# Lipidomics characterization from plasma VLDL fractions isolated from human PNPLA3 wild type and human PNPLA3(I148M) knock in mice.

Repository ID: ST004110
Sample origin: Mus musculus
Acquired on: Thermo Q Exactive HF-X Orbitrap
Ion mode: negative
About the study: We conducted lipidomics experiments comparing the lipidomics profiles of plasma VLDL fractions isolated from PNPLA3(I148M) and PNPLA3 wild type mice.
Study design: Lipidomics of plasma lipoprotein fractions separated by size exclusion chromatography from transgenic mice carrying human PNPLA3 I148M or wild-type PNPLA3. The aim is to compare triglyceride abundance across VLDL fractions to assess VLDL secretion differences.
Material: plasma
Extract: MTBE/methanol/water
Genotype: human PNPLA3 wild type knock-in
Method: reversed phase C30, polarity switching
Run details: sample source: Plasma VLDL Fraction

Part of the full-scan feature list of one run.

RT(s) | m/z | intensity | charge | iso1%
1445 | 458.3921 | 8.5e4 | - | -
1445 | 262.9896 | 7.7e4 | - | -
1446 | 494.9710 | 1.1e5 | - | -
1446 | 247.0941 | 1.1e5 | - | -
1446 | 538.5292 | 7.8e4 | - | -
1446 | 313.0466 | 1.1e5 | - | -
1446 | 496.4829 | 1.0e5 | - | -
1446 | 443.3736 | 7.5e4 | - | -
1447 | 301.5257 | 8.6e4 | - | -
1448 | 440.4198 | 1.4e5 | - | -
1448 | 257.1255 | 1.1e5 | - | -
1448 | 737.5812 | 1.1e5 | - | -
1448 | 606.8484 | 1.0e5 | - | -
1448 | 219.0985 | 9.0e4 | - | -
1448 | 501.4419 | 8.8e4 | - | -
1448 | 714.6241 | 7.9e4 | - | -
1448 | 849.8281 | 6.7e4 | - | -
1449 | 585.5351 | 1.4e5 | - | -
1449 | 544.9668 | 1.2e5 | - | -
1449 | 250.9808 | 9.9e4 | - | -
1449 | 542.8551 | 8.2e4 | - | -
1450 | 731.6231 | 2.0e5 | - | -
1450 | 229.1084 | 8.6e4 | - | -
1452 | 315.1427 | 9.2e4 | - | -
1452 | 212.9876 | 7.7e4 | - | -
1453 | 333.9383 | 8.9e4 | - | -
1453 | 920.9539 | 8.9e4 | - | -
1453 | 378.9189 | 8.5e4 | - | -
1453 | 584.8414 | 8.3e4 | - | -
1453 | 273.1207 | 1.3e5 | - | -
1453 | 838.9492 | 1.3e5 | - | -
1453 | 269.1401 | 1.2e5 | - | -
1453 | 315.1036 | 1.0e5 | - | -
1453 | 572.8886 | 9.9e4 | - | -
1453 | 362.8763 | 7.4e4 | - | -
1454 | 567.5371 | 1.5e5 | - | -
1454 | 386.1301 | 1.3e5 | - | -
1454 | 264.9345 | 1.1e5 | - | -
1454 | 249.1183 | 9.6e4 | - | -
1454 | 649.6516 | 9.2e4 | - | -
1455 | 626.5805 | 1.0e5 | - | -
1455 | 697.6602 | 8.3e4 | - | -
1456 | 331.1130 | 1.3e5 | - | -
1456 | 588.8359 | 9.4e4 | - | -
1456 | 246.1211 | 7.1e4 | - | -
1457 | 262.1238 | 1.1e5 | - | -
1457 | 247.7949 | 8.7e4 | - | -
1458 | 201.1130 | 1.2e5 | - | -
1458 | 472.4076 | 1.0e5 | - | -
1458 | 208.0496 | 1.0e5 | - | -
1458 | 510.8824 | 9.5e4 | - | -
1458 | 313.0466 | 8.7e4 | - | -
1458 | 506.8730 | 8.5e4 | - | -
1459 | 253.0891 | 1.1e5 | - | -
1459 | 427.1565 | 1.1e5 | - | -
1459 | 497.4401 | 1.1e5 | - | -
1460 | 484.4459 | 9.6e4 | - | -
1460 | 578.8696 | 8.7e4 | - | -
1460 | 710.6492 | 8.5e4 | - | -
1460 | 286.1162 | 8.0e4 | - | -
1460 | 535.9353 | 6.6e4 | - | -
1460 | 224.9531 | 1.9e5 | - | -
1460 | 529.4731 | 1.8e5 | - | -
1460 | 458.3925 | 1.2e5 | - | -
1460 | 221.1543 | 1.1e5 | - | -
1460 | 736.5865 | 1.1e5 | - | -
1460 | 243.0604 | 1.0e5 | - | -
1460 | 213.0991 | 1.0e5 | - | -
1462 | 454.4358 | 1.3e5 | - | -
1462 | 544.9671 | 1.3e5 | - | -
1462 | 510.4980 | 1.1e5 | - | -
1462 | 230.0415 | 1.0e5 | - | -
1462 | 262.9895 | 8.6e4 | - | -
1462 | 470.9127 | 7.0e4 | - | -
1463 | 384.0836 | 1.0e5 | - | -
1463 | 838.9484 | 9.7e4 | - | -
1463 | 385.1347 | 8.6e4 | - | -
1464 | 521.9148 | 1.2e5 | - | -
1464 | 525.4712 | 1.2e5 | - | -
1464 | 202.9179 | 8.7e4 | - | -
1464 | 472.9118 | 7.3e4 | - | -
1465 | 311.1692 | 2.0e5 | - | -
1465 | 765.7343 | 1.3e5 | - | -
1465 | 304.1268 | 1.1e5 | - | -
1465 | 315.0820 | 1.0e5 | - | -
1465 | 227.0927 | 8.2e4 | - | -
1465 | 255.1098 | 6.8e4 | - | -
1467 | 553.5030 | 1.1e5 | - | -
1467 | 229.9376 | 8.5e4 | - | -
1467 | 358.0866 | 1.1e5 | - | -
1467 | 371.1688 | 1.0e5 | - | -
1467 | 221.1544 | 9.6e4 | - | -
1467 | 719.5878 | 9.5e4 | - | -
1467 | 506.8732 | 8.0e4 | - | -
1469 | 439.8896 | 8.2e4 | - | -
1470 | 507.2078 | 1.9e5 | - | -
1470 | 490.8590 | 1.4e5 | - | -
1470 | 456.8980 | 1.2e5 | - | -
1470 | 248.8277 | 1.1e5 | - | -
1470 | 225.8971 | 9.8e4 | - | -
1470 | 247.7952 | 8.8e4 | - | -
1470 | 361.1486 | 6.7e4 | - | -
1471 | 317.9659 | 8.1e4 | - | -
1472 | 623.5990 | 1.1e5 | - | -
1472 | 344.0912 | 1.0e5 | - | -
1472 | 462.3239 | 9.8e4 | - | -
1472 | 231.0488 | 7.8e4 | - | -
1472 | 402.9850 | 7.6e4 | - | -
1473 | 653.6088 | 2.0e5 | - | -
1473 | 793.6301 | 1.2e5 | - | -
1473 | 586.9037 | 9.5e4 | - | -
1474 | 798.6075 | 1.6e5 | - | -
1474 | 429.3571 | 1.3e5 | - | -
1474 | 593.5889 | 1.1e5 | - | -
1474 | 892.8782 | 1.0e5 | - | -
1474 | 375.1643 | 9.4e4 | - | -
1474 | 200.9191 | 9.2e4 | - | -
1474 | 579.5730 | 1.1e5 | - | -
1474 | 510.4975 | 1.0e5 | - | -
1474 | 556.8712 | 9.9e4 | - | -
1474 | 212.9108 | 9.3e4 | - | -
1474 | 315.1035 | 9.2e4 | - | -
1475 | 492.8567 | 1.0e5 | - | -
1475 | 501.4416 | 8.9e4 | - | -
1476 | 300.9762 | 1.3e5 | - | -
1477 | 248.7313 | 1.5e5 | - | -
1477 | 621.6201 | 9.9e4 | - | -
1477 | 426.4043 | 8.9e4 | - | -
1478 | 224.9560 | 1.9e5 | - | -
1478 | 508.8684 | 9.6e4 | - | -
1478 | 294.9535 | 9.2e4 | - | -
1478 | 250.9644 | 9.2e4 | - | -
1478 | 472.9113 | 8.4e4 | - | -
1478 | 443.3731 | 7.1e4 | - | -
1479 | 864.8469 | 1.6e5 | - | -
1479 | 586.8382 | 1.2e5 | - | -
1479 | 365.1353 | 8.1e4 | - | -
1479 | 725.6920 | 7.2e4 | - | -
1480 | 426.9853 | 1.2e5 | - | -
1480 | 525.4711 | 1.1e5 | - | -
1480 | 651.6312 | 1.1e5 | - | -
1480 | 570.8904 | 9.3e4 | - | -
1480 | 469.4264 | 8.6e4 | - | -
1481 | 780.7527 | 1.8e5 | - | -
1481 | 264.9345 | 1.4e5 | - | -
1481 | 249.1185 | 1.2e5 | - | -
1481 | 384.0837 | 1.0e5 | - | -
1481 | 682.6435 | 8.0e4 | - | -
1481 | 514.4547 | 2.1e5 | - | -
1481 | 224.9521 | 2.1e5 | - | -
1481 | 522.9111 | 1.3e5 | - | -
1481 | 314.1090 | 1.2e5 | - | -
1481 | 229.1084 | 8.3e4 | - | -
1482 | 838.9494 | 1.1e5 | - | -
1482 | 247.7950 | 9.5e4 | - | -
1482 | 654.6122 | 9.5e4 | - | -
1483 | 702.5885 | 1.3e5 | - | -
1483 | 494.9709 | 9.6e4 | - | -
1484 | 292.0904 | 1.2e5 | - | -
1484 | 262.1237 | 1.0e5 | - | -
1484 | 494.8534 | 9.2e4 | - | -
1484 | 412.3881 | 8.1e4 | - | -
1484 | 213.0991 | 7.1e4 | - | -
1485 | 669.6295 | 1.0e5 | - | -
1486 | 358.0868 | 1.1e5 | - | -
1486 | 244.1067 | 1.1e5 | - | -
1486 | 510.8832 | 1.0e5 | - | -
1487 | 317.9657 | 1.1e5 | - | -
1487 | 467.9482 | 9.4e4 | - | -
1487 | 572.8878 | 9.4e4 | - | -
1487 | 679.6615 | 8.5e4 | - | -
1487 | 331.1128 | 8.0e4 | - | -
1487 | 407.1458 | 7.5e4 | - | -
1488 | 892.8780 | 1.1e5 | - | -
1488 | 586.8382 | 1.0e5 | - | -
1488 | 521.9150 | 9.7e4 | - | -
1488 | 265.1480 | 8.8e4 | - | -
1488 | 341.1588 | 8.6e4 | - | -
1488 | 598.5490 | 1.5e5 | - | -
1488 | 919.9064 | 1.3e5 | - | -
1488 | 736.5863 | 1.2e5 | - | -
1488 | 383.3535 | 1.1e5 | - | -
1488 | 257.1256 | 1.0e5 | - | -
1489 | 367.9072 | 1.2e5 | - | -
1489 | 221.1543 | 1.1e5 | - | -
1490 | 248.8292 | 1.4e5 | - | -
1490 | 429.3571 | 9.1e4 | - | -
1490 | 590.8322 | 7.8e4 | - | -
1491 | 236.1057 | 1.3e5 | - | -
1491 | 623.6000 | 1.2e5 | - | -
1491 | 458.8949 | 1.1e5 | - | -
1491 | 269.1401 | 1.0e5 | - | -
1491 | 506.8723 | 1.0e5 | - | -
1491 | 239.1294 | 8.8e4 | - | -
1491 | 301.5235 | 8.8e4 | - | -
1492 | 273.1207 | 1.5e5 | - | -
1492 | 426.9512 | 1.3e5 | - | -
1492 | 292.0905 | 1.1e5 | - | -
1492 | 230.0415 | 1.1e5 | - | -
1492 | 793.6297 | 1.0e5 | - | -
